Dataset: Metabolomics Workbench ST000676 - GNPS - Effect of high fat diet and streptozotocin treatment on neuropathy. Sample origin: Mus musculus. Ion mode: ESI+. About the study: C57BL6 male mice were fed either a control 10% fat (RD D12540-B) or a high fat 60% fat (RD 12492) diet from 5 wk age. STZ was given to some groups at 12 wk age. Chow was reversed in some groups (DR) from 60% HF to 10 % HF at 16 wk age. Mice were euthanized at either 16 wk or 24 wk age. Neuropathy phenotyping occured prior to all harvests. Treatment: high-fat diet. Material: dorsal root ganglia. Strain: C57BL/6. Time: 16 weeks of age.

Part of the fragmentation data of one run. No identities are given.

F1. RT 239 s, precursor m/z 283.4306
114.9622 (100), 140.0748 (90), 152.0292 (80), 153.0333 (42), 171.0234 (39), 227.0871 (82), 241.1621 (38), 265.1386 (47), 265.2715 (89), 266.1485 (56)

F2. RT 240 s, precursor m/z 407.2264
71.0884 (11), 88.1139 (19), 129.1022 (10), 136.9738 (38), 164.9686 (42), 182.9780 (50), 284.3299 (100), 295.1012 (30), 348.3169 (14), 407.2277 (48)

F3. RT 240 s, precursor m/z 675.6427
284.3315 (100), 285.3348 (78)

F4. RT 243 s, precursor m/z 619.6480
284.3308 (100), 336.3107 (4), 619.6524 (18)

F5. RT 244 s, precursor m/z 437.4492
58.0672 (1), 140.1421 (5), 217.0531 (3), 261.0431 (5), 324.3260 (12), 350.3367 (2), 377.1259 (11), 377.1532 (1), 392.2832 (3), 437.4459 (100)

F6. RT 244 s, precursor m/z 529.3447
139.1231 (1), 211.0474 (6), 267.1088 (1), 284.3358 (2), 285.3350 (4), 361.1573 (7), 417.2231 (23), 469.3042 (1), 473.2825 (26), 529.3449 (100)

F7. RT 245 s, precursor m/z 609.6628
284.3307 (100), 326.3416 (33), 609.6647 (35)

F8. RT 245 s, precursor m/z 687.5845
149.0210 (4), 279.1580 (5), 284.3307 (100), 391.2823 (10), 392.2870 (15), 687.5909 (63)

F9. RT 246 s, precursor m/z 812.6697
207.9967 (2), 284.3302 (48), 341.3058 (2), 422.4174 (2), 605.5525 (3), 627.5224 (4), 752.4304 (2), 812.6713 (100)

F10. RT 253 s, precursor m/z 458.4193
88.1126 (55), 109.0951 (5), 315.1846 (13), 323.2228 (5), 398.2912 (26), 423.3095 (6), 423.3676 (6), 441.3259 (11), 441.4034 (8), 458.4138 (100)

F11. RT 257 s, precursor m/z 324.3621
57.0743 (1), 83.0865 (2), 97.1026 (3), 149.0229 (9), 156.1422 (2), 205.0844 (2), 268.3041 (1), 279.1586 (5), 306.3093 (1), 324.3631 (100)

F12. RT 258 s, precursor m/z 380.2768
102.1283 (100), 149.0246 (8), 251.0481 (3), 284.3299 (4), 363.3107 (5), 380.2734 (28)

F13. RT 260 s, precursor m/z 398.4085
59.0633 (28), 285.3334 (5), 338.9655 (10), 339.3503 (5), 340.3589 (54), 380.3625 (9), 380.3935 (7), 381.3595 (16), 381.3837 (18), 398.4088 (100)

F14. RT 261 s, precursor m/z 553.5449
477.4773 (19), 478.4652 (4), 495.4886 (100), 536.4502 (5), 553.5391 (29)

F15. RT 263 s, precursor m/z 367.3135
88.1125 (100), 89.1158 (35), 280.0939 (4), 322.3100 (8), 339.3506 (4), 349.3297 (14)

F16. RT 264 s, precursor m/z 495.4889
413.2650 (95), 477.4778 (23), 478.4630 (9), 495.4872 (100)

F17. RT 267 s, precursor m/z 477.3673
59.0625 (15), 86.0724 (1), 149.0196 (1), 376.2919 (12), 436.3095 (27), 442.3145 (1), 459.3119 (1), 459.4299 (1), 460.2816 (4), 477.3677 (100)

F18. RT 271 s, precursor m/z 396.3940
59.0626 (97), 321.3146 (3), 338.3408 (17), 396.3945 (100)

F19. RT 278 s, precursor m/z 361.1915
57.0733 (1), 155.0245 (4), 163.0750 (2), 249.0688 (39), 301.1464 (7), 305.1312 (34), 320.2874 (4), 320.3063 (1), 344.3126 (3), 361.1942 (100)

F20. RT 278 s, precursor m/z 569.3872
97.0776 (33), 97.1012 (2), 569.3915 (100)

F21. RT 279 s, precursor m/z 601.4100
87.0568 (15), 89.0599 (1), 129.1011 (43), 211.0930 (2), 415.2768 (4), 601.4141 (100)

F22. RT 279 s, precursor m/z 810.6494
338.3781 (10), 361.1920 (13), 417.2527 (26), 473.3149 (100), 810.6497 (62)

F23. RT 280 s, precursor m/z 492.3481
102.1282 (18), 306.1298 (5), 307.1383 (4), 361.1946 (5), 362.1969 (16), 363.2018 (26), 418.2607 (13), 419.2631 (31), 475.3242 (100)

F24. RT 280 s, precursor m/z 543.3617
71.0605 (16), 227.0001 (1), 508.3343 (9), 543.3682 (100)

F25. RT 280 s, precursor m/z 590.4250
118.1265 (10), 149.0226 (85), 205.0839 (48), 279.1612 (100), 312.3261 (9)

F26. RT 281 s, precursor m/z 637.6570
300.3198 (6), 312.3237 (7), 326.3420 (100), 620.4916 (6), 621.3120 (35), 637.6611 (32)

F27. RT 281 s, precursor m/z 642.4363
239.2448 (26), 364.3896 (25), 369.2348 (22), 385.3102 (58), 505.3479 (63), 505.3668 (80), 607.4667 (19), 625.3223 (84), 625.4112 (100), 625.4882 (58)

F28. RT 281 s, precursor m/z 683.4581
59.0614 (8), 301.1440 (5), 372.3376 (8), 455.1327 (11), 623.2985 (46), 623.3223 (69), 623.3480 (10), 623.3737 (8), 643.2842 (19), 683.4642 (100)

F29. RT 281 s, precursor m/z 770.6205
296.3297 (5), 298.3096 (100), 298.3465 (34), 380.4257 (5), 417.2616 (17), 473.3119 (9), 473.3306 (18), 474.3254 (12), 475.3214 (9), 616.4349 (7)

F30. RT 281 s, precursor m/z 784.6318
305.1278 (5), 361.1930 (19), 417.2594 (25), 473.3180 (100), 784.6333 (74)

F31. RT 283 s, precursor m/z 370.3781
59.0628 (39), 88.1131 (2), 227.1192 (7), 282.3139 (20), 310.3066 (3), 312.3227 (26), 352.3639 (3), 353.3329 (6), 353.3422 (11), 370.3776 (100)

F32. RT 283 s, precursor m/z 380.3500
102.1285 (100), 110.0607 (7), 149.0228 (5), 251.0428 (6), 251.0906 (3), 270.3124 (4), 284.2963 (7), 348.3241 (47), 348.3484 (4), 380.3481 (47)

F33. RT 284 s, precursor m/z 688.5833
149.0230 (8), 270.3146 (35), 279.1595 (5), 298.3118 (100), 298.3457 (38), 391.2840 (20), 392.2886 (8), 393.2849 (7), 628.3286 (8), 688.5909 (50)

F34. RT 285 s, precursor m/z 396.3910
59.0628 (100), 118.0866 (4), 282.3121 (15), 295.1909 (6), 338.3529 (3), 378.4031 (20), 379.3643 (7)

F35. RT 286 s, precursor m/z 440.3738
252.2679 (4), 310.3069 (5), 352.3559 (11), 353.3622 (36), 356.3170 (3), 422.3839 (3), 422.4671 (4), 423.2288 (4), 423.4226 (6), 440.3727 (100)

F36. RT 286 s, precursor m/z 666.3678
354.3849 (10), 371.3167 (19), 388.3383 (8), 491.3656 (9), 509.1873 (15), 509.2020 (9), 621.3049 (100)

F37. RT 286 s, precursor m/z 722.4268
102.1288 (13), 133.0841 (2), 177.1114 (2), 621.3013 (1), 621.3139 (4), 687.4870 (3), 705.4686 (12), 705.5176 (1), 722.4320 (100)

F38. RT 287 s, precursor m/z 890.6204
270.3141 (69), 591.5077 (4), 890.6161 (100)

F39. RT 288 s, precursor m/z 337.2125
57.0725 (5), 59.0624 (100), 71.0909 (4), 81.0683 (5), 85.1017 (5), 95.0845 (7), 109.1021 (6), 111.1187 (4), 267.2828 (4), 337.2137 (77)

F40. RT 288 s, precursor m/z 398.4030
59.0638 (6), 282.3097 (13), 324.3269 (5), 338.3319 (4), 338.3584 (5), 342.3355 (100), 352.3642 (4), 366.3781 (8), 380.3795 (5), 381.3727 (17)

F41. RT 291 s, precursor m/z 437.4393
88.1128 (24), 128.1548 (10), 149.0223 (25), 150.0248 (14), 217.0526 (33), 261.0421 (53), 377.1225 (70), 392.2839 (15), 420.3173 (59), 437.4403 (100)

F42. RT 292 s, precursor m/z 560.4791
88.1133 (50), 102.1296 (3), 149.0638 (7), 225.1472 (3), 338.3465 (6), 456.3785 (5), 484.4222 (26), 502.4243 (100), 543.4144 (5), 560.4863 (34)

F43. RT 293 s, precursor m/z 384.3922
59.0626 (11), 296.2964 (8), 296.3147 (5), 302.1448 (13), 310.3124 (3), 342.3353 (12), 342.3617 (6), 366.3668 (15), 367.3604 (15), 384.3908 (100)

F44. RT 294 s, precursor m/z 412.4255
59.0627 (55), 284.2971 (69), 296.3374 (43), 324.3138 (27), 338.3752 (100), 354.3691 (78), 354.3884 (47), 394.4408 (48), 395.3894 (52), 395.4023 (20)

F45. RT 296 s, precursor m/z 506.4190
88.1129 (31), 319.1484 (6), 320.1488 (7), 321.1263 (4), 376.2070 (11), 377.2027 (15), 377.2207 (10), 432.2801 (24), 433.2782 (24), 489.3378 (100)

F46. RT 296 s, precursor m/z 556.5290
59.0644 (2), 133.0874 (2), 283.2680 (21), 300.3188 (19), 301.3235 (1), 469.4603 (3), 489.4179 (3), 515.3463 (2), 539.4136 (3), 556.5317 (100)

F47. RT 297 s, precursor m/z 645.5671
88.1094 (3), 105.0707 (6), 367.3870 (11), 367.4160 (12), 507.3638 (3), 585.2946 (16), 627.4102 (16), 628.4086 (45), 628.4326 (28), 645.5726 (100)

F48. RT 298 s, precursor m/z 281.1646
121.0303 (4), 122.0319 (5), 149.0224 (57), 150.0267 (82), 151.0278 (100), 205.0840 (5), 206.0885 (10), 207.0909 (26), 281.1655 (25)

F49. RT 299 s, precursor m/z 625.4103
105.0708 (7), 139.1192 (7), 300.3203 (41), 300.3329 (24), 324.3037 (2), 326.0068 (13), 326.3426 (65), 625.4178 (100)

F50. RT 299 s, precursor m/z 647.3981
298.3186 (2), 300.3334 (9), 337.2736 (5), 348.3251 (1), 368.4349 (5), 587.2908 (2), 647.3888 (100)

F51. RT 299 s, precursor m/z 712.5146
88.1128 (5), 283.3206 (2), 300.3256 (19), 322.3463 (4), 712.5125 (100)

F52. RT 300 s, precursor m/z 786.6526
300.3246 (22), 319.1458 (1), 375.2097 (9), 431.2720 (11), 487.3314 (32), 786.6509 (100)

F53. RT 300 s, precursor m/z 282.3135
122.0331 (2), 149.0235 (12), 150.0277 (15), 151.0276 (25), 152.0318 (23), 180.9792 (5), 207.1022 (7), 208.0951 (8), 219.0868 (4), 282.3147 (100)

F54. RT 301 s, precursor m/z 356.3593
59.0622 (13), 86.0966 (3), 149.1299 (4), 249.1878 (3), 310.3466 (36), 321.3170 (12), 338.3412 (11), 338.3779 (100), 339.3335 (30), 339.3566 (11)

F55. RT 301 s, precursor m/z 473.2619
59.0636 (24), 249.0651 (28), 300.3302 (19), 301.1523 (11), 305.1315 (27), 361.1975 (100), 413.2515 (14), 413.2758 (47), 417.2408 (16), 417.2649 (55)

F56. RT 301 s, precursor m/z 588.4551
88.1155 (1), 102.1284 (15), 300.3290 (10), 310.3426 (18), 313.2778 (4), 431.2609 (5), 487.3236 (5), 487.3411 (5), 553.4515 (17), 588.4598 (100)

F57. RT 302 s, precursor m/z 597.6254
111.0967 (13), 298.3088 (100), 300.3256 (65), 562.4700 (13), 597.6323 (40)

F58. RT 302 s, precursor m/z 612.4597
300.3272 (100), 313.1466 (3), 577.1597 (5), 612.4654 (28)

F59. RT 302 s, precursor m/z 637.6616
300.3252 (100), 338.3380 (12), 637.6689 (20)

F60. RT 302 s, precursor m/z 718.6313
184.0718 (19), 185.0725 (4), 300.3258 (100), 603.5340 (5), 700.5392 (5), 718.6320 (62)
